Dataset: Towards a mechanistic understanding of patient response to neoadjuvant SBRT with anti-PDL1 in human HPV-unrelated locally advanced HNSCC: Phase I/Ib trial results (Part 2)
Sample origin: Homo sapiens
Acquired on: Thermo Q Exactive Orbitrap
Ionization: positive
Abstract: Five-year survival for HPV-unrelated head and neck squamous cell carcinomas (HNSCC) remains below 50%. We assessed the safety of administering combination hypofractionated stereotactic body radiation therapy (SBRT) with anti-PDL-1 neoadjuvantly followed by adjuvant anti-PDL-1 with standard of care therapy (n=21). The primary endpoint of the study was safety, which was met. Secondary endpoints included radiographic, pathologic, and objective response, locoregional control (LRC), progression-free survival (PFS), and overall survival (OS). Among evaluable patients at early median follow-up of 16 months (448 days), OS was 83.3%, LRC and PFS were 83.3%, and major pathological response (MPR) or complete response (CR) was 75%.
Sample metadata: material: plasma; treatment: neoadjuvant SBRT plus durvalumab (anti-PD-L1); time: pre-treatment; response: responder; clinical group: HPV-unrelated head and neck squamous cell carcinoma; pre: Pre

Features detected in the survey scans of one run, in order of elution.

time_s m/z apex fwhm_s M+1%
113 199.169 1.6e5 3 -
113 205.101 1.6e5 2 -
113 261.163 1.4e5 2 -
113 369.018 1.4e5 4 -
113 412.010 1.3e5 3 -
113 370.016 1.0e5 5 -
113 127.112 1.0e5 4 -
113 546.354 9.5e4 4 -
113 130.065 8.5e4 1 -
113 85.067 8.3e4 3 -
113 324.994 7.7e4 4 -
113 156.081 7.4e4 1 -
113 121.101 6.8e4 3 -
113 232.985 6.3e4 3 -
113 139.112 4.4e4 2 -
113 202.010 4.1e4 2 -
113 165.991 3.5e4 3 -
113 327.992 3.2e5 3 -
113 176.071 2.4e5 2 -
113 357.278 1.9e5 2 -
113 643.379 1.8e5 2 -
113 115.054 1.4e5 2 -
113 106.077 1.3e5 2 -
113 247.037 1.2e5 4 -
113 223.075 1.2e5 3 -
113 326.994 1.2e5 4 -
113 548.212 1.0e5 1 -
113 164.136 9.1e4 2 -
113 212.164 9.0e4 2 -
113 208.096 8.5e4 1 -
113 180.159 8.2e4 5 -
113 371.982 8.1e4 5 -
113 249.033 6.0e4 4 -
113 328.989 6.0e4 3 -
113 207.159 5.9e4 3 -
113 615.373 5.3e4 1 -
113 206.048 5.2e4 2 -
113 551.049 4.6e4 2 -
113 289.061 4.4e4 2 -
113 564.265 1.4e5 2 -
